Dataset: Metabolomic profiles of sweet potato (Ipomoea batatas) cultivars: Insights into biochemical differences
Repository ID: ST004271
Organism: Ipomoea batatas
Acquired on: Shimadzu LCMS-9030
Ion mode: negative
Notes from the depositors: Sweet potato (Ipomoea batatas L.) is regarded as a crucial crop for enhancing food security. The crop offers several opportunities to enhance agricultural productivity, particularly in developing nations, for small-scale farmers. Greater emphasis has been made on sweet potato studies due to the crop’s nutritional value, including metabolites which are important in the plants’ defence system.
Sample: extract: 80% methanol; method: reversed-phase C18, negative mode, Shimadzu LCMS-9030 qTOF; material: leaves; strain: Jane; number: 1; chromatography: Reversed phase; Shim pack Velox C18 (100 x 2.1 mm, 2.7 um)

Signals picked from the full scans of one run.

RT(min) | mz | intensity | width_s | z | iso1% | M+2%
4.32 | 467.1985 | 2.0e3 | 3 | - | - | -
4.32 | 209.1184 | 1.6e3 | 4 | - | - | -
4.32 | 950.8466 | 1.0e3 | 3 | - | - | -
4.32 | 904.6691 | 9.4e2 | 4 | - | - | -
4.33 | 433.2085 | 2.8e3 | 7 | - | - | -
4.33 | 743.2587 | 2.1e3 | 4 | 1 | 44 | -
4.33 | 935.4362 | 1.6e3 | 4 | - | - | -
4.33 | 643.2032 | 1.3e3 | 4 | - | - | -
4.33 | 531.2828 | 1.2e3 | 7 | - | - | -
4.33 | 566.2145 | 1.1e3 | 4 | - | - | -
4.33 | 393.2134 | 9.7e2 | 4 | - | - | -
4.33 | 557.2016 | 2.5e3 | 5 | 1 | 35 | -
4.33 | 709.3452 | 1.8e3 | 8 | - | - | -
4.33 | 453.2842 | 1.4e3 | 2 | - | - | -
4.33 | 371.0324 | 1.3e3 | 4 | - | - | -
4.33 | 387.2032 | 1.3e3 | 5 | - | - | -
4.33 | 390.1927 | 3.8e3 | 5 | - | - | -
4.33 | 622.2232 | 3.6e3 | 6 | 1 | 49 | -
4.33 | 381.0622 | 3.3e3 | 6 | 1 | 26 | -
4.34 | 350.0535 | 2.3e3 | 4 | - | - | -
4.34 | 691.3184 | 1.0e3 | 6 | - | - | -
4.34 | 490.2806 | 2.6e3 | 5 | - | - | -
4.34 | 901.2122 | 1.1e3 | 8 | - | - | -
4.34 | 573.2491 | 9.8e2 | 4 | - | - | -
4.34 | 603.2946 | 3.0e3 | 4 | 1 | 34 | -
4.34 | 649.3070 | 2.5e3 | 6 | 1 | 38 | -
4.34 | 305.0609 | 1.7e3 | 5 | - | - | -
4.34 | 391.1964 | 1.5e3 | 5 | - | - | -
4.34 | 400.1807 | 1.3e3 | 5 | - | - | -
4.35 | 567.2516 | 1.6e3 | 4 | - | - | -
4.35 | 641.2228 | 1.1e3 | 2 | - | - | -
4.35 | 674.2929 | 3.3e3 | 5 | 1 | 51 | -
4.35 | 900.2092 | 2.4e3 | 7 | - | - | -
4.35 | 669.2775 | 1.7e3 | 8 | - | - | -
4.35 | 680.3022 | 1.2e3 | 5 | - | - | -
4.35 | 793.2405 | 1.0e3 | 7 | - | - | -
4.36 | 417.2135 | 3.0e3 | 5 | - | - | -
4.36 | 477.1808 | 2.8e3 | 6 | - | - | -
4.36 | 461.2034 | 1.1e3 | 5 | - | - | -
4.36 | 665.4335 | 1.5e3 | 4 | - | - | -
4.36 | 677.2842 | 1.4e3 | 5 | - | - | -
4.36 | 471.0938 | 1.2e3 | 5 | - | - | -
4.36 | 633.1988 | 1.1e3 | 4 | - | - | -
4.36 | 436.2245 | 3.6e3 | 5 | - | - | -
4.36 | 395.1393 | 1.9e3 | 6 | - | - | -
4.36 | 535.3173 | 1.1e3 | 9 | - | - | -
4.37 | 617.1989 | 1.4e3 | 2 | - | - | -
4.37 | 515.2664 | 1.4e3 | 4 | - | - | -
4.37 | 515.2354 | 2.0e3 | 1 | - | - | -
4.37 | 737.2890 | 1.3e3 | 5 | - | - | -
4.37 | 435.3326 | 1.3e3 | 1 | - | - | -
4.37 | 583.2222 | 1.2e3 | 3 | - | - | -
4.37 | 549.2521 | 9.8e2 | 1 | - | - | -
4.37 | 679.2986 | 2.2e3 | 6 | - | - | -
4.37 | 399.1788 | 1.2e3 | 7 | - | - | -
4.37 | 563.2141 | 9.7e2 | 6 | - | - | -
4.38 | 483.2009 | 2.5e3 | 5 | - | - | -
4.38 | 617.1900 | 1.1e3 | 4 | - | - | -
4.38 | 507.2433 | 9.4e2 | 5 | - | - | -
4.38 | 687.2641 | 2.3e3 | 7 | - | - | -
4.38 | 369.1684 | 1.4e3 | 6 | - | - | -
4.38 | 673.1222 | 1.3e3 | 9 | - | - | -
4.38 | 339.1481 | 1.0e3 | 4 | - | - | -
4.38 | 718.2815 | 9.7e2 | 7 | - | - | -
4.38 | 455.2282 | 2.6e3 | 6 | - | - | -
4.39 | 617.2626 | 1.6e3 | 7 | - | - | -
4.39 | 453.2247 | 1.5e3 | 2 | - | - | -
4.39 | 689.2797 | 1.2e3 | 7 | - | - | -
4.39 | 437.2189 | 9.8e2 | 11 | - | - | -
4.39 | 572.2544 | 1.3e3 | 4 | - | - | -
4.39 | 415.1035 | 1.2e3 | 5 | - | - | -
4.39 | 485.2002 | 1.1e3 | 6 | - | - | -
4.40 | 456.2010 | 3.1e3 | 5 | 1 | 41 | -
4.40 | 717.2799 | 2.5e3 | 5 | - | - | -
4.40 | 499.2199 | 1.9e3 | 4 | - | - | -
4.40 | 447.2236 | 1.4e3 | 6 | - | - | -
4.40 | 379.0610 | 1.5e3 | 5 | - | - | -
4.40 | 383.0773 | 1.3e3 | 7 | - | - | -
4.40 | 663.3055 | 1.1e3 | 4 | - | - | -
4.40 | 688.2680 | 1.0e3 | 6 | - | - | -
4.40 | 617.2236 | 1.3e3 | 6 | - | - | -
4.41 | 469.2289 | 2.1e3 | 5 | - | - | -
4.41 | 541.2660 | 1.6e3 | 7 | - | - | -
4.41 | 339.1428 | 1.1e3 | 2 | - | - | -
4.41 | 495.2603 | 1.1e3 | 3 | - | - | -
4.41 | 639.2133 | 1.4e3 | 6 | - | - | -
4.41 | 591.3025 | 1.3e3 | 9 | - | - | -
4.42 | 413.2186 | 1.2e3 | 8 | - | - | -
4.42 | 897.1909 | 3.1e3 | 5 | - | - | -
4.42 | 451.2109 | 2.4e3 | 5 | - | - | -
4.42 | 453.2193 | 1.7e3 | 6 | - | - | -
4.42 | 757.2738 | 1.2e3 | 6 | - | - | -
4.43 | 416.1594 | 1.2e3 | 7 | - | - | -
4.43 | 735.3014 | 1.2e3 | 6 | - | - | -
4.43 | 567.2578 | 1.1e3 | 10 | - | - | -
4.43 | 425.1285 | 1.9e3 | 5 | - | - | -
4.43 | 495.2522 | 1.5e3 | 2 | - | - | -
4.44 | 293.1064 | 3.3e3 | 5 | - | - | -
4.44 | 401.0887 | 1.9e3 | 5 | - | - | -
4.44 | 898.1940 | 1.6e3 | 6 | - | - | -
